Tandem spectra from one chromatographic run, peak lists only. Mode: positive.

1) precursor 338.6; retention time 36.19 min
mass/charge      Height
=======================
      135.5           3
      149.5           5
      163.4           5
      205.4           3
      219.4           3
      240.4           4
      247.4           3
      254.3           5
      268.4           5
      282.4           3
      303.4         100
      304.4          19
      321.4          99
      322.4          18

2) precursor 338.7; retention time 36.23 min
mass/charge      Height
=======================
      149.5           8
      163.4           5
      191.4           6
      212.3           5
      233.3           5
      240.4           5
      247.4           5
      254.4           5
      268.4           6
      282.4           5
      303.4          98
      304.4          21
      321.4         100
      322.4          15

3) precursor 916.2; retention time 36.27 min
mass/charge      Height
=======================
      405.2           4
      577.6           5
      645.4         100
      646.3          26
      647.4           9
      659.4           2
      673.5          43
      674.4          18
      675.4           3

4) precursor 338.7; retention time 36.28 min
mass/charge      Height
=======================
      135.5           6
      163.5           4
      177.4           3
      191.3           4
      212.4           3
      219.4           5
      247.3           4
      254.5           3
      268.4           5
      282.4           3
      303.4          84
      304.4          20
      321.4         100
      322.4          13

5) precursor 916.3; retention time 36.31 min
mass/charge      Height
=======================
      405.2           5
      577.5           5
      578.5           2
      645.4         100
      646.4          29
      647.4           6
      673.4          50
      674.4          14
      675.5           4
      913.9           2

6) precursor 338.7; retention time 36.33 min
mass/charge      Height
=======================
      135.6           3
      149.4           4
      163.4           4
      207.4           3
      212.4           3
      226.4           5
      240.4           3
      247.4           4
      254.4           3
      268.4           4
      303.4          74
      304.3          16
      321.4         100
      322.3          13

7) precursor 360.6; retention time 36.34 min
mass/charge      Height
=======================
      282.4          25
      291.3          94
      303.4           4
      327.4          95
      341.5         100

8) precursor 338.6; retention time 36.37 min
mass/charge      Height
=======================
      149.5           4
      163.4           4
      177.5           4
      205.4           4
      212.4           4
      219.5           4
      233.4           4
      240.4           4
      268.4           4
      282.4           4
      303.4          93
      304.4          20
      321.4         100
      322.4          17

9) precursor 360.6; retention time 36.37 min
mass/charge      Height
=======================
      108.5          13
      133.6          19
      209.1          17
      243.1          33
      249.0           5
      272.5           7
      288.1           7
      315.1          13
      341.2           5
      342.8          34
      344.1         100

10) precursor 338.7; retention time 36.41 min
mass/charge      Height
=======================
      135.5           4
      149.5           6
      163.5           5
      177.4           4
      226.4           5
      233.5           4
      237.3           4
      240.4           3
      254.4           8
      282.4           4
      303.4          93
      304.4          23
      321.4         100
      322.3          20

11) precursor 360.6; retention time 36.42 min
mass/charge      Height
=======================
      135.4          19
      159.1          41
      167.1          35
      215.1         100
      263.0          23
      273.1          91
      301.4           4
      342.4          77
      343.2          40

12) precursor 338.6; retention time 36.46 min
mass/charge      Height
=======================
      111.7           3
      135.5           5
      149.5           4
      163.5           3
      177.4           4
      191.4           5
      219.4           4
      233.4           4
      240.3           3
      254.4           5
      303.4          88
      304.4          17
      321.4         100
      322.4          16

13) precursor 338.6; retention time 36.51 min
mass/charge      Height
=======================
      135.5           5
      149.5           5
      163.5           5
      205.4           4
      233.4           4
      240.4           5
      247.3           4
      254.4           5
      268.3           4
      282.4           4
      303.4          94
      304.4          19
      321.4         100
      322.4          23

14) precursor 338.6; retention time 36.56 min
mass/charge      Height
=======================
      135.6           5
      149.5           7
      163.5           5
      191.4           7
      205.4           5
      207.4           8
      219.2           4
      240.4           4
      254.4           8
      268.4           5
      303.4         100
      304.4          22
      321.4          97
      322.4          21

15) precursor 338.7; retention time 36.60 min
mass/charge      Height
=======================
      135.6           4
      149.5           7
      163.5           4
      177.4           5
      205.4           4
      226.4           3
      233.3           3
      247.3           4
      254.3           4
      282.4           5
      303.4          92
      304.4          25
      321.4         100
      322.3          20

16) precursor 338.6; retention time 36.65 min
mass/charge      Height
=======================
      149.4           7
      163.5           4
      177.5           4
      205.5           4
      233.4           4
      240.4           4
      247.3           4
      254.4           4
      268.4           5
      282.4           4
      303.4          89
      304.4          19
      321.4         100
      322.4          22

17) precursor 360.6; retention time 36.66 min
mass/charge      Height
=======================
      232.1          16
      247.0           4
      263.4          22
      291.4         100
      301.1          25
      341.1           7
      342.6          59

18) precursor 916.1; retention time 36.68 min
mass/charge      Height
=======================
      347.1           3
      405.2           4
      577.6          16
      578.6           6
      645.4         100
      646.4          34
      647.4           6
      673.5          48
      674.5          18
      675.5           3

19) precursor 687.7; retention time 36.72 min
mass/charge      Height
=======================
      360.5           5
      481.3          25
      482.3           6
      615.5          11
      617.6           4
      619.6         100
      620.6          43
      629.6          23
      641.5          19
      642.5           8
      643.6           5
      667.8           5
      669.6          20
      670.6           9

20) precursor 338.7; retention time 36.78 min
mass/charge      Height
=======================
      149.5           5
      163.5           6
      177.4           5
      219.3           5
      221.4           4
      247.4           5
      254.3           6
      268.4           4
      282.3           4
      303.4          81
      303.7           6
      304.4          14
      321.4         100
      322.4          15

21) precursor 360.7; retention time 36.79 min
mass/charge      Height
=======================
      187.4          30
      221.4          29
      256.0          25
      263.5          97
      286.2          20
      294.4          66
      332.4          26
      335.0          11
      341.3         100
      342.5           4
      343.4          70

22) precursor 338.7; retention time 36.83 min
mass/charge      Height
=======================
      135.5           6
      149.5           5
      163.5           4
      177.4           4
      191.4           4
      233.4           5
      254.4           4
      268.4           5
      303.4          90
      303.7           7
      304.4          21
      321.4         100
      321.7           7
      322.4          15

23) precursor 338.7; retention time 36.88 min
mass/charge      Height
=======================
      135.6           5
      149.4           5
      163.5           5
      191.4           5
      198.4           4
      205.4           4
      226.4           4
      254.4           5
      268.4           5
      303.4         100
      304.4          18
      321.4          94
      321.8           4
      322.4          21

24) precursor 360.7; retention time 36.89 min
mass/charge      Height
=======================
      121.4          23
      234.5          12
      250.0           5
      275.4          48
      278.4           5
      297.2          18
      306.5          25
      313.2           5
      315.4           8
      319.2          16
      320.8          13
      330.8          24
      341.5         100
      345.5          29

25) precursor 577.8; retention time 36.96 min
mass/charge      Height
=======================
      239.2          43
      265.3          18
      299.3          81
      321.3         100
      335.3          33
      360.4          51
      465.2          17
      470.3          22
      486.5          16
      510.4          30
      533.3          18
      558.5          32
      567.5          27
      567.8          16

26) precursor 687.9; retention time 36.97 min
mass/charge      Height
=======================
      481.3          21
      482.3           8
      489.5           6
      607.4           5
      615.5           7
      619.6         100
      619.9           6
      620.6          40
      629.5          15
      641.6          14
      642.5          10
      643.5           5
      669.5          17
      670.7           7

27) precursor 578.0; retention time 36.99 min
mass/charge      Height
=======================
      239.2          38
      299.4          87
      306.9          29
      313.3          70
      321.3         100
      335.3          79
      338.5          25
      360.4          51
      510.9          25
      528.8          32
      531.3          28
      548.4          27
      560.6          39
      575.5          42

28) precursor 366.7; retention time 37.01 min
mass/charge      Height
=======================
      149.5           4
      177.4           6
      212.4           5
      268.3           5
      275.4           5
      282.4           5
      296.4           5
      310.5           5
      331.4          89
      332.4          27
      348.5           5
      349.4         100
      349.7           8
      350.4          23

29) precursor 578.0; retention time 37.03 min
mass/charge      Height
=======================
      239.2          26
      299.4          38
      307.3          11
      313.3          17
      321.3         100
      335.3          35
      347.4          20
      360.4          48
      377.3          14
      470.2          11
      559.6          22
      560.6          12
      561.6          24
      568.0          15

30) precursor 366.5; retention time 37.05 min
mass/charge      Height
=======================
      191.4           5
      205.4           4
      226.4           4
      254.4           3
      261.3           3
      268.3           5
      275.4           3
      282.4           4
      296.3           6
      310.4           6
      331.4          88
      332.4          22
      349.4         100
      350.3          22

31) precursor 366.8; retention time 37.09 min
mass/charge      Height
=======================
      149.5           4
      163.4           5
      177.4           5
      240.4           6
      261.4           4
      268.3           8
      282.4           6
      296.4           4
      310.4           5
      331.4          69
      332.4          19
      349.4         100
      350.4          23
      351.4           6

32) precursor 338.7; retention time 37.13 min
mass/charge      Height
=======================
      135.5           3
      137.5           4
      149.5           4
      163.4           5
      191.4           4
      193.4           4
      219.4           3
      247.4           4
      268.4           7
      303.4          83
      304.4          22
      321.4         100
      321.7           6
      322.4          19

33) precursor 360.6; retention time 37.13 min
mass/charge      Height
=======================
      135.2          17
      169.6           6
      228.9         100
      244.4           5
      247.9          14
      258.0          65
      290.9          20
      301.4          11
      313.2          26
      319.2          17
      341.3          66

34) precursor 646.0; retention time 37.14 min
mass/charge      Height
=======================
      341.4           2
      361.3           5
      476.3           2
      577.5         100
      577.9           5
      578.5          41
      579.5          10
      587.5           3

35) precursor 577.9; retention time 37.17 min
mass/charge      Height
=======================
      239.2          28
      265.2          23
      299.3         100
      300.3          41
      307.3          41
      313.5          42
      321.3          89
      322.3          30
      335.3          52
      336.3          24
      349.4          23
      360.4          62
      488.3          23
      575.4          44

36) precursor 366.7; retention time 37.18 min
mass/charge      Height
=======================
      212.4           5
      219.4           4
      240.4           6
      249.3           4
      254.4           6
      261.3           5
      268.4           7
      282.4           6
      296.3           6
      310.4           5
      331.4          97
      332.4          21
      349.4         100
      350.4          24

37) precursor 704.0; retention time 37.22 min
mass/charge      Height
=======================
      331.4          10
      338.5          44
      366.4         100
      367.5          19
      577.5          12
      619.6          12
      629.6          71
      630.6          35
      633.7          10
      634.6          14
      645.6          11
      659.6          17
      683.8          13
      685.6          13

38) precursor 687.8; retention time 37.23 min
mass/charge      Height
=======================
      360.3           6
      481.3          20
      578.6           8
      607.5           8
      619.6         100
      619.8           8
      620.6          62
      629.5          17
      641.5          15
      642.6           6
      667.6           6
      669.6          10
      670.6           9
      677.0           7

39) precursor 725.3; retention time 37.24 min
mass/charge      Height
=======================
      360.4          29
      388.4          38
      389.4           6
      412.5         100
      412.8           6
      413.5          34
      414.5           4
      468.5          68
      469.5          24
      521.3           8
      589.6           4
      650.4           3
      659.3           6
      706.9           3

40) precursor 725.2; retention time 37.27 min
mass/charge      Height
=======================
      360.4          25
      386.3           4
      388.4          38
      389.4           5
      412.5         100
      413.5          24
      414.5           2
      468.5          61
      469.5          16
      470.5           2
      521.3           8
      650.4           3
      659.4           6
      689.7           2

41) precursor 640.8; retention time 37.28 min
mass/charge      Height
=======================
      283.3          36
      301.1          46
      302.1          54
      339.4          37
      341.2          32
      360.4          48
      473.3         100
      474.3          59
      515.5          32
      606.6          44
      611.4          33
      617.5          55
      623.6          36
      630.0          67

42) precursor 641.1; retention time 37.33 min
mass/charge      Height
=======================
      283.3          33
      301.2          48
      427.2          44
      441.1          24
      473.2         100
      474.3          38
      475.3          31
      554.5          23
      555.0          23
      567.5          25
      605.6          55
      622.8          28
      623.7          48
      639.4          31

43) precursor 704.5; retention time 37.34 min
mass/charge      Height
=======================
      338.4          42
      366.4         100
      367.5          21
      577.5           8
      629.5          64
      630.5          29
      631.5           9
      634.6          13
      635.6           8
      659.6           9
      669.5           8
      670.0          13
      685.6          11
      687.6           8

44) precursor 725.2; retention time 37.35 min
mass/charge      Height
=======================
      360.4          25
      388.4          46
      388.7           3
      389.5           3
      412.5         100
      412.9           6
      413.5          30
      414.5           4
      468.5          70
      469.5          15
      470.5           4
      521.3           7
      650.4           5
      659.3           9

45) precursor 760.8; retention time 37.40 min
mass/charge      Height
=======================
      421.2           3
      480.4         100
      481.4          40
      482.4           6
      498.4          32
      499.4           7
      671.6           3
      673.7           5
      690.6           4
      691.6           3
      692.7          10
      693.8           5
      737.8           3
      758.7           3

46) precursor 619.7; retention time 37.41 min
mass/charge      Height
=======================
      313.4          29
      335.3          80
      341.4          27
      363.3          63
      499.4          86
      505.4          36
      553.4         100
      560.6          28
      573.4          37
      583.4          35
      599.7          35
      601.5          38
      603.5          34
      617.5          50

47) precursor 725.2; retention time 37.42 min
mass/charge      Height
=======================
      360.4          28
      388.4          39
      388.7           4
      389.4           5
      412.5         100
      412.8           5
      413.4          27
      414.5           4
      468.5          71
      469.5          20
      470.4           4
      521.3           8
      650.4           4
      659.4           6

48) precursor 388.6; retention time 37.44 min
mass/charge      Height
=======================
      187.3           9
      221.1           9
      231.4           9
      289.3         100
      290.1          17
      298.6          18
      303.2          19
      304.4          10
      329.3          21
      336.5          51
      343.0          10
      352.3          12
      369.2          20
      371.3          17

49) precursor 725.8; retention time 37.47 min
mass/charge      Height
=======================
      360.4          31
      361.4           5
      388.4          51
      389.4          13
      412.5         100
      412.8           9
      413.5          28
      414.4           4
      468.5          76
      469.5          15
      470.5           3
      521.3           9
      522.3           5
      709.5           4

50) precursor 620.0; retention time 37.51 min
mass/charge      Height
=======================
      280.1          19
      313.4          19
      335.3          27
      341.4          17
      363.4          30
      499.4          44
      505.4          42
      523.5          15
      544.4          16
      553.4         100
      563.4          40
      573.5          30
      575.1          14
      601.5          25

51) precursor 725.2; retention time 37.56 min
mass/charge      Height
=======================
      360.4          26
      388.4          60
      389.4           4
      394.5           4
      412.5         100
      412.8           4
      413.5          25
      468.5          66
      469.5          18
      470.5           4
      521.3          10
      659.4           8
      687.6           3
      709.3           4

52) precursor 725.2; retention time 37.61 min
mass/charge      Height
=======================
      360.4          32
      386.3           3
      388.4          42
      389.4           5
      412.5         100
      412.8           4
      413.4          20
      414.4           4
      468.5          64
      469.5          20
      521.3           7
      650.3           3
      659.4           3
      709.4           3

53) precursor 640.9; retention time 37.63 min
mass/charge      Height
=======================
      283.4          27
      301.3          51
      302.1          21
      341.3          19
      427.3          25
      473.2         100
      474.2          26
      475.2          19
      567.6          31
      583.4          32
      598.9          20
      605.7          91
      623.8          35
      630.0          21

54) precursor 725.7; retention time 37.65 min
mass/charge      Height
=======================
      360.4          26
      361.4           9
      388.4          51
      389.4           9
      412.5         100
      413.5          31
      414.5           5
      468.5          62
      469.5          15
      521.3           8
      522.3           3
      659.3           8
      687.5           3
      709.5           4

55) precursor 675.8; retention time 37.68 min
mass/charge      Height
=======================
      303.4           7
      321.4          12
      338.4         100
      339.4          14
      339.7           2
      419.3           2
      577.5           4
      605.6           3
      606.5           3
      629.6           2
      632.4           2
      640.5           4

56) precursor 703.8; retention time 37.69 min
mass/charge      Height
=======================
      331.4           7
      338.4          35
      366.5          57
      367.4          13
      577.6           8
      619.6           9
      629.6         100
      630.6          36
      633.6          37
      634.6          22
      635.7          12
      669.5          20
      670.0          14
      683.7          10

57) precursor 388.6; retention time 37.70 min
mass/charge      Height
=======================
      236.4          12
      259.0          17
      267.3          11
      275.2          11
      275.8          19
      277.1          13
      289.2         100
      290.3          15
      303.1          15
      319.2          17
      331.2          17
      336.4          11
      361.4          16
      379.3          19

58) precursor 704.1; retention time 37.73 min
mass/charge      Height
=======================
      331.3           9
      338.4          41
      339.5           9
      366.4          77
      367.4          15
      577.5          12
      619.5          10
      629.6         100
      630.5          50
      634.6          22
      635.5          14
      660.6           9
      669.5          16
      670.0          11

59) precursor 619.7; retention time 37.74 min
mass/charge      Height
=======================
      313.3          28
      335.2          32
      341.4          26
      363.3          31
      499.4          60
      500.5          24
      544.3          21
      553.4         100
      573.5          29
      574.4          27
      599.5          44
      601.6          29
      603.6          39
      617.4          33

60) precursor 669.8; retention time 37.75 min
mass/charge      Height
=======================
      287.8          16
      360.5          16
      597.5          12
      602.5          15
      640.6          16
      650.7          38
      651.6          21
      651.9          16
      652.7         100
      653.7          30
      659.0          16
      659.6          14
      661.9          14
      667.7          15

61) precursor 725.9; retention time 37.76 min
mass/charge      Height
=======================
      360.4          27
      361.4           8
      388.4          44
      389.4          10
      412.5         100
      412.8           5
      413.5          28
      468.5          66
      469.5          16
      470.5           5
      521.3           7
      659.3           5
      687.5           5
      709.5           6

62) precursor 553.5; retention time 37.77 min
mass/charge      Height
=======================
      298.4           2
      299.4           3
      313.2         100
      313.5           3
      314.3          13
      315.3           5
      537.4           2
      551.7           6

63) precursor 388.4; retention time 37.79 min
mass/charge      Height
=======================
      267.4          12
      277.2           6
      278.0          10
      287.1           8
      289.2         100
      290.3          16
      319.8          11
      331.4          11
      336.3          17
      337.5          10
      352.4           7
      366.4           9
      368.4           8
      378.5           9

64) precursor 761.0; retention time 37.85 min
mass/charge      Height
=======================
      393.4           3
      436.5           2
      480.4         100
      481.4          24
      482.4           4
      498.4          21
      499.4           7
      673.6           5
      674.6           2
      692.7           8
      693.7           4
      742.0           2
      750.4           3
      758.6           4

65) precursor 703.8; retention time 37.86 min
mass/charge      Height
=======================
      338.4          28
      362.5           9
      366.4          56
      367.4          17
      629.6         100
      629.8          10
      630.6          37
      633.6          47
      634.6          29
      635.6          14
      669.6          14
      670.1          11
      670.6          11
      683.7          10

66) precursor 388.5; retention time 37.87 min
mass/charge      Height
=======================
      203.3           9
      267.2          13
      289.2         100
      290.2          22
      317.6           6
      319.4          10
      341.3           9
      349.3          10
      351.3           9
      354.3           9
      360.3           8
      368.4           7
      370.6          10
      371.3          12

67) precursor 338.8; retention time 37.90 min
mass/charge      Height
=======================
      149.5           5
      163.5           4
      177.4           4
      226.4           4
      240.4           4
      254.4           4
      268.4           4
      282.4           5
      303.4          77
      303.7           4
      304.4          19
      321.4         100
      321.7           6
      322.3          19

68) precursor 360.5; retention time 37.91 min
mass/charge      Height
=======================
      199.1          30
      205.1          54
      238.0          23
      246.1          31
      261.1          46
      263.3         100
      275.0          81
      279.0          25
      310.8          99
      315.2          79
      340.2          28
      341.4          98
      345.3          30
      358.3          49

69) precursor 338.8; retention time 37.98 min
mass/charge      Height
=======================
      149.4           4
      163.4           7
      177.5           4
      191.3           3
      205.3           3
      212.3           4
      226.4           4
      240.4           3
      268.4           4
      303.4          73
      303.6           4
      304.4          17
      321.4         100
      322.4          16

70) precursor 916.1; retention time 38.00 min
mass/charge      Height
=======================
      347.2           2
      405.2           4
      483.4           2
      577.6          74
      578.6          26
      579.6           3
      645.4         100
      646.4          29
      647.5           6
      673.5          50
      674.4          14
      675.5           4
      902.9           2
      913.8           4

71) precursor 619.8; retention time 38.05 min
mass/charge      Height
=======================
      313.3          34
      335.2          41
      499.4          72
      505.4          51
      534.5          25
      544.5          23
      553.4         100
      561.6          32
      571.4          24
      573.4          37
      600.7          27
      602.4          29
      604.0          30
      610.5          22

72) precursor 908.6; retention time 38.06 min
mass/charge      Height
=======================
      551.5          10
      623.6          39
      624.6          18
      625.6         100
      626.6          54
      627.6          49
      628.7          14
      741.5          12
      823.6          11
      851.8          19
      892.0          18
      893.0          11
      894.6          13
      895.0          15

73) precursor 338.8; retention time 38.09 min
mass/charge      Height
=======================
      149.5           6
      163.5           4
      177.4           4
      191.5           6
      205.3           4
      240.4           5
      247.4           4
      268.4           5
      303.4          87
      303.7           7
      304.4          15
      321.4         100
      321.7           5
      322.4          19

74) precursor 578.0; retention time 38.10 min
mass/charge      Height
=======================
      239.2          35
      279.3          16
      285.3          17
      299.3          45
      300.4          12
      313.2          29
      321.3         100
      335.3          68
      360.5          14
      455.4          14
      496.3          15
      519.3          15
      548.8          17
      557.8          18

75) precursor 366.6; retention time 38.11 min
mass/charge      Height
=======================
      149.5           4
      163.5           4
      226.4           5
      240.4           5
      247.4           5
      254.4           5
      282.4           6
      296.3           6
      310.4           5
      331.4          83
      331.7           5
      332.4          19
      349.4         100
      350.4          22

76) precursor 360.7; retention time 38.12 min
mass/charge      Height
=======================
      195.3          41
      209.2          23
      244.0          34
      259.0          51
      261.2          30
      263.3          40
      275.1         100
      293.0          59
      294.2          27
      295.1          23
      314.0          41
      341.3          56
      342.6          32
      343.3          46

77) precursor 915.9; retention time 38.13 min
mass/charge      Height
=======================
      405.2           4
      577.6          71
      578.6          20
      578.9           3
      645.4         100
      646.4          31
      647.4           5
      659.3           2
      673.5          42
      673.7           4
      674.5          15
      675.4           4
      902.6           2
      913.8           4

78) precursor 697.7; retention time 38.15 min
mass/charge      Height
=======================
      358.4           3
      360.4         100
      360.7           7
      361.4          22
      559.5          18
      560.5           5
      678.5           3

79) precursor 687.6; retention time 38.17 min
mass/charge      Height
=======================
      481.4          23
      561.5          11
      578.5          17
      579.4           9
      607.5          30
      619.6         100
      620.6          38
      639.5          11
      641.5          23
      642.5          17
      654.5           9
      667.7          18
      669.6          43
      670.5          11

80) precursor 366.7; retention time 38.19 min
mass/charge      Height
=======================
      226.4           4
      237.4           4
      240.4           4
      254.4           5
      268.4           6
      275.4           4
      296.3           5
      310.5           8
      331.4          92
      331.7           6
      332.4          21
      349.4         100
      349.7           5
      350.4          22

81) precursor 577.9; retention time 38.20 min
mass/charge      Height
=======================
      239.2          17
      299.4          65
      300.2          17
      313.3          42
      321.3         100
      321.5          13
      322.3          15
      335.2          79
      336.4          14
      360.3          30
      532.0          15
      559.5          13
      561.4          13
      567.4          18

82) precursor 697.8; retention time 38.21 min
mass/charge      Height
=======================
      358.3           2
      360.4         100
      360.6           3
      361.3          14
      361.6           2
      384.5           3
      439.3           3
      559.5          14
      560.5           7
      591.6           2

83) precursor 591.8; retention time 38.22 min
mass/charge      Height
=======================
      309.4         100
      310.4          69
      338.4          30
      360.4          45
      457.5          44
      488.3          33
      533.4          36
      543.5          56
      545.4          98
      546.2          38
      547.3          62
      554.4          52
      573.6          30
      589.5          36

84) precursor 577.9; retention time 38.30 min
mass/charge      Height
=======================
      239.3          14
      299.4          66
      313.4          37
      321.3         100
      322.3          15
      335.3          66
      336.4          14
      360.4          16
      409.2          15
      443.1          16
      453.4          17
      515.9          17
      534.5          20
      575.4          15

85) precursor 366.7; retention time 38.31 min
mass/charge      Height
=======================
      135.5           4
      149.5           4
      212.4           5
      254.4           5
      282.4           8
      296.4           5
      310.4           7
      324.5           4
      331.4          86
      331.7           5
      332.4          22
      349.4         100
      349.7           9
      350.4          21

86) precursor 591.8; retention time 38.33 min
mass/charge      Height
=======================
      309.3          72
      310.4          47
      321.3          32
      337.3          31
      484.4          32
      527.4          54
      544.8          39
      545.4         100
      547.2          43
      555.0          34
      572.5          40
      573.6          40
      575.5          34
      589.4          68

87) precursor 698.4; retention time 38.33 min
mass/charge      Height
=======================
      360.4         100
      360.7           7
      361.3          22
      384.4           2
      560.5           5
      591.5           2

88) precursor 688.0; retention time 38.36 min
mass/charge      Height
=======================
      481.4          20
      561.5          10
      607.4          36
      608.5          16
      618.5          10
      619.6         100
      620.6          35
      629.5          17
      641.6          31
      642.5          19
      643.5           9
      664.5          10
      669.6          27
      671.7          14

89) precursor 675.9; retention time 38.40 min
mass/charge      Height
=======================
      303.4           8
      321.4           7
      338.4         100
      338.7           7
      339.3          20
      393.3           9
      403.8           5
      577.5           8
      591.5          11
      592.7           6
      606.5           4
      629.5           5
      640.6           7
      641.0           6

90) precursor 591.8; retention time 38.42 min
mass/charge      Height
=======================
      309.4          37
      310.5          65
      321.3          30
      451.3          30
      475.4          34
      544.4          35
      545.4          53
      546.3          50
      546.8          28
      547.4          35
      570.6          43
      571.3          28
      573.4          29
      589.5         100

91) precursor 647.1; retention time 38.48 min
mass/charge      Height
=======================
      361.3           3
      545.6           4
      577.5         100
      577.8           9
      578.5          51
      578.8           2
      579.5          11
      601.5           3

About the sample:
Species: Actinobacteria
Acquired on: amaZon ETD
Preparation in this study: 1 L cultures in IPS-2 medium extracted with EtOAc or BuOH; 100 ug analysed by LC-MS/MS on amaZon ETD ion trap.
Sample: extract: butanol; method: amaZon ETD ion trap; medium: IPS-2; strain: CNT335
Dataset: actinomycete CNQ796, CNQ027, CNP993, CNP994, CNT335, CNX449, CNX657 extracts
